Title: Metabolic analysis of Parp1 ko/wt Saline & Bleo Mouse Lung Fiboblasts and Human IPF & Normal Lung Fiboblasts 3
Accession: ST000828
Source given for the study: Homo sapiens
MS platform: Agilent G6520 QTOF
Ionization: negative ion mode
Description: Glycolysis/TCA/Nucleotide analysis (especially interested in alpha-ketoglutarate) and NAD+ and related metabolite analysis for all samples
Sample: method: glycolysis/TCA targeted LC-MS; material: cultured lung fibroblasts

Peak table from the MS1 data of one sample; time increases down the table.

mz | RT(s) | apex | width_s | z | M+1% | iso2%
568.487 | 145 | 6.0e2 | 13 | - | - | -
199.168 | 146 | 1.1e3 | 19 | - | - | -
221.152 | 146 | 1.0e3 | 12 | - | - | -
172.958 | 146 | 7.0e2 | 5 | - | - | -
167.067 | 146 | 5.7e2 | 16 | - | - | -
447.194 | 147 | 9.5e2 | 8 | - | - | -
347.009 | 147 | 9.2e2 | 28 | - | - | -
88.041 | 147 | 5.8e2 | 11 | - | - | -
167.038 | 148 | 1.0e3 | 23 | - | - | -
243.178 | 148 | 7.3e2 | 11 | - | - | -
174.991 | 148 | 7.0e2 | 9 | - | - | -
225.152 | 148 | 6.0e2 | 6 | - | - | -
429.010 | 148 | 5.8e2 | 13 | - | - | -
266.089 | 149 | 1.5e3 | 17 | - | - | -
897.019 | 149 | 1.1e3 | 37 | - | - | -
994.027 | 149 | 7.5e2 | 45 | - | - | -
193.054 | 149 | 7.1e2 | 14 | - | - | -
935.964 | 149 | 6.1e2 | 9 | - | - | -
240.163 | 150 | 7.4e2 | 5 | - | - | -
118.985 | 150 | 7.4e2 | 9 | - | - | -
968.998 | 152 | 9.0e2 | 90 | - | - | -
165.977 | 152 | 8.6e2 | 19 | - | - | -
197.066 | 152 | 5.6e2 | 23 | - | - | -
152.930 | 153 | 1.4e3 | 26 | - | - | -
357.930 | 153 | 1.3e3 | 21 | - | - | -
449.169 | 153 | 1.2e3 | 14 | - | - | -
176.989 | 153 | 1.1e3 | 24 | - | - | -
603.959 | 153 | 1.1e3 | 38 | - | - | -
183.006 | 153 | 1.1e3 | 36 | - | - | -
984.994 | 153 | 7.4e2 | 13 | - | - | -
390.822 | 153 | 6.3e2 | 11 | - | - | -
756.985 | 153 | 6.2e2 | 31 | - | - | -
1005.010 | 153 | 6.1e2 | 27 | - | - | -
134.897 | 153 | 5.8e2 | 6 | - | - | -
796.023 | 154 | 1.5e3 | 19 | - | - | -
219.040 | 155 | 1.4e3 | 11 | - | - | -
305.245 | 155 | 9.5e2 | 30 | - | - | -
754.522 | 155 | 7.7e2 | 6 | - | - | -
709.940 | 155 | 7.6e2 | 69 | - | - | -
158.083 | 155 | 6.0e2 | 9 | - | - | -
668.571 | 155 | 5.6e2 | 16 | - | - | -
693.971 | 156 | 1.6e3 | 25 | 1 | 23 | -
1008.000 | 156 | 1.2e3 | 118 | 1 | 44 | -
884.005 | 156 | 9.1e2 | 83 | - | - | -
247.040 | 156 | 9.0e2 | 11 | - | - | -
840.005 | 156 | 8.7e2 | 14 | - | - | -
846.592 | 156 | 8.7e2 | 6 | - | - | -
481.963 | 156 | 8.2e2 | 32 | - | - | -
843.557 | 156 | 7.8e2 | 5 | - | - | -
1010.023 | 156 | 5.6e2 | 25 | - | - | -
656.574 | 157 | 1.2e3 | 18 | 1 | 43 | 57
757.979 | 157 | 1.2e3 | 24 | - | - | -
821.574 | 157 | 1.1e3 | 6 | - | - | -
780.541 | 157 | 1.0e3 | 11 | 1 | 53 | 78
593.979 | 157 | 1.0e3 | 19 | - | - | -
685.599 | 157 | 9.7e2 | 18 | 1 | 65 | -
116.928 | 157 | 7.7e2 | 11 | - | - | -
698.617 | 157 | 6.3e2 | 10 | 1 | 57 | 63
735.529 | 158 | 1.1e3 | 11 | - | - | -
332.054 | 158 | 8.2e2 | 9 | - | - | -
528.288 | 158 | 8.1e2 | 12 | - | - | -
341.102 | 158 | 6.1e2 | 10 | - | - | -
271.152 | 158 | 5.7e2 | 8 | - | - | -
556.318 | 159 | 1.2e3 | 11 | - | - | -
582.961 | 159 | 6.1e2 | 36 | - | - | -
503.966 | 159 | 5.8e2 | 9 | - | - | -
883.000 | 159 | 5.7e2 | 17 | - | - | -
377.155 | 160 | 1.1e3 | 9 | - | - | -
171.100 | 160 | 1.1e3 | 36 | - | - | -
1046.006 | 160 | 1.1e3 | 50 | - | - | -
305.112 | 160 | 1.0e3 | 11 | - | - | -
347.136 | 160 | 9.9e2 | 11 | - | - | -
814.547 | 160 | 7.4e2 | 9 | - | - | -
469.943 | 160 | 7.4e2 | 41 | - | - | -
552.328 | 160 | 7.2e2 | 6 | - | - | -
802.563 | 160 | 6.8e2 | 10 | - | - | -
558.325 | 160 | 6.7e2 | 21 | - | - | -
482.325 | 160 | 5.8e2 | 6 | - | - | -
264.159 | 161 | 1.6e3 | 24 | - | - | -
846.624 | 161 | 1.6e3 | 9 | 1 | 56 | -
842.587 | 161 | 1.5e3 | 7 | - | - | -
530.297 | 161 | 1.4e3 | 11 | - | - | -
845.626 | 161 | 1.3e3 | 9 | - | - | -
580.358 | 161 | 1.2e3 | 8 | 1 | 39 | -
305.044 | 161 | 1.0e3 | 7 | - | - | -
868.602 | 161 | 1.0e3 | 8 | - | - | -
999.010 | 161 | 9.9e2 | 19 | - | - | -
866.590 | 161 | 9.9e2 | 7 | 1 | 50 | -
978.975 | 161 | 9.8e2 | 113 | - | - | -
804.574 | 161 | 9.6e2 | 15 | - | - | -
759.565 | 161 | 7.3e2 | 10 | - | - | -
582.372 | 161 | 7.1e2 | 10 | - | - | -
942.001 | 161 | 7.1e2 | 20 | - | - | -
832.609 | 161 | 6.3e2 | 9 | - | - | -
176.047 | 161 | 6.2e2 | 6 | - | - | -
840.573 | 162 | 1.2e3 | 6 | 1 | 59 | -
129.091 | 162 | 1.2e3 | 93 | - | - | -
821.603 | 162 | 9.9e2 | 7 | - | - | -
471.179 | 162 | 7.5e2 | 17 | - | - | -
1006.975 | 162 | 6.5e2 | 25 | - | - | -
154.944 | 162 | 5.8e2 | 13 | - | - | -
777.559 | 163 | 1.6e3 | 16 | - | - | -
317.100 | 163 | 1.4e3 | 13 | - | - | -
332.057 | 163 | 7.9e2 | 15 | - | - | -
212.077 | 163 | 7.0e2 | 14 | - | - | -
180.059 | 163 | 6.4e2 | 13 | - | - | -
150.000 | 164 | 1.5e3 | 9 | - | - | -
760.521 | 164 | 1.4e3 | 14 | - | - | -
356.101 | 164 | 1.4e3 | 14 | - | - | -
183.072 | 164 | 1.4e3 | 9 | - | - | -
117.032 | 164 | 1.1e3 | 9 | - | - | -
806.579 | 164 | 6.2e2 | 9 | - | - | -
209.072 | 164 | 6.0e2 | 6 | - | - | -
107.047 | 165 | 6.8e2 | 6 | - | - | -
726.539 | 166 | 1.5e3 | 27 | 1 | 54 | -
725.529 | 166 | 1.4e3 | 18 | - | - | -
425.160 | 166 | 1.2e3 | 6 | - | - | -
501.195 | 166 | 9.5e2 | 15 | - | - | -
242.087 | 166 | 8.4e2 | 7 | - | - | -
136.047 | 166 | 6.1e2 | 10 | - | - | -
183.004 | 167 | 1.0e3 | 13 | - | - | -
303.069 | 167 | 1.0e3 | 23 | - | - | -
328.089 | 167 | 5.6e2 | 6 | - | - | -
437.338 | 168 | 8.5e2 | 7 | - | - | -
223.074 | 168 | 6.2e2 | 12 | - | - | -
728.543 | 169 | 1.1e3 | 28 | 1 | 55 | 66
223.023 | 169 | 1.1e3 | 10 | - | - | -
211.131 | 169 | 1.0e3 | 15 | - | - | -
303.229 | 169 | 9.6e2 | 14 | - | - | -
242.178 | 169 | 8.4e2 | 7 | - | - | -
712.498 | 169 | 6.9e2 | 15 | 1 | 57 | -
708.496 | 169 | 6.2e2 | 17 | - | - | -
432.130 | 170 | 1.0e3 | 19 | - | - | -
287.092 | 170 | 8.6e2 | 17 | - | - | -
347.006 | 170 | 6.5e2 | 8 | - | - | -
688.493 | 171 | 1.3e3 | 13 | 1 | 48 | -
433.124 | 171 | 1.3e3 | 19 | - | - | -
698.512 | 171 | 1.2e3 | 22 | - | - | -
779.573 | 171 | 6.1e2 | 17 | - | - | -
537.164 | 171 | 5.8e2 | 19 | - | - | -
172.957 | 172 | 1.3e3 | 61 | - | - | -
728.531 | 172 | 9.9e2 | 12 | 1 | 59 | -
299.000 | 172 | 9.6e2 | 53 | - | - | -
154.946 | 172 | 6.8e2 | 21 | - | - | -
703.538 | 172 | 5.6e2 | 11 | - | - | -
702.520 | 173 | 9.5e2 | 19 | - | - | -
340.990 | 173 | 6.1e2 | 26 | - | - | -
701.529 | 174 | 1.2e3 | 28 | - | - | -
269.081 | 174 | 9.8e2 | 14 | - | - | -
227.069 | 174 | 7.4e2 | 5 | - | - | -
242.175 | 175 | 9.9e2 | 9 | - | - | -
211.135 | 175 | 9.2e2 | 7 | - | - | -
137.035 | 175 | 7.9e2 | 28 | - | - | -
795.569 | 175 | 6.9e2 | 5 | - | - | -
272.099 | 175 | 6.4e2 | 21 | - | - | -
960.992 | 175 | 5.8e2 | 13 | - | - | -
882.992 | 175 | 5.8e2 | 19 | - | - | -
935.969 | 176 | 9.7e2 | 7 | - | - | -
223.025 | 176 | 9.5e2 | 28 | - | - | -
219.040 | 176 | 8.4e2 | 10 | - | - | -
785.980 | 176 | 6.7e2 | 10 | - | - | -
279.235 | 177 | 8.5e2 | 7 | - | - | -
149.041 | 177 | 7.8e2 | 20 | - | - | -
503.963 | 177 | 6.2e2 | 10 | - | - | -
269.246 | 178 | 7.9e2 | 48 | - | - | -
367.109 | 178 | 5.6e2 | 13 | - | - | -
303.232 | 179 | 9.3e2 | 39 | - | - | -
531.202 | 179 | 7.9e2 | 26 | - | - | -
401.115 | 180 | 1.3e3 | 21 | - | - | -
112.050 | 180 | 9.4e2 | 31 | - | - | -
297.068 | 180 | 8.0e2 | 12 | - | - | -
462.137 | 180 | 7.9e2 | 16 | - | - | -
603.953 | 180 | 6.3e2 | 12 | - | - | -
242.217 | 180 | 6.2e2 | 9 | - | - | -
227.073 | 180 | 6.2e2 | 15 | - | - | -
311.166 | 180 | 5.8e2 | 7 | - | - | -
241.218 | 181 | 1.5e3 | 14 | - | - | -
269.242 | 181 | 6.0e2 | 15 | - | - | -
263.093 | 182 | 1.4e3 | 7 | - | - | -
463.133 | 182 | 9.8e2 | 16 | - | - | -
111.019 | 182 | 7.7e2 | 9 | - | - | -
702.525 | 182 | 5.9e2 | 4 | - | - | -
185.153 | 182 | 5.8e2 | 14 | - | - | -
253.217 | 183 | 1.2e3 | 51 | - | - | -
225.084 | 183 | 8.2e2 | 16 | - | - | -
246.078 | 183 | 6.4e2 | 18 | - | - | -
197.059 | 183 | 6.1e2 | 13 | - | - | -
187.096 | 183 | 5.9e2 | 32 | - | - | -
760.530 | 183 | 5.7e2 | 4 | - | - | -
982.291 | 183 | 5.7e2 | 8 | - | - | -
131.034 | 184 | 1.2e3 | 35 | - | - | -
762.530 | 184 | 1.0e3 | 18 | - | - | -
267.092 | 184 | 6.3e2 | 30 | - | - | -
176.043 | 185 | 1.2e3 | 34 | - | - | -
301.107 | 185 | 9.3e2 | 18 | - | - | -
701.523 | 185 | 7.7e2 | 7 | - | - | -
357.092 | 186 | 1.6e3 | 19 | - | - | -
199.166 | 186 | 7.2e2 | 9 | - | - | -
152.928 | 186 | 6.6e2 | 6 | - | - | -
180.062 | 186 | 6.4e2 | 12 | - | - | -
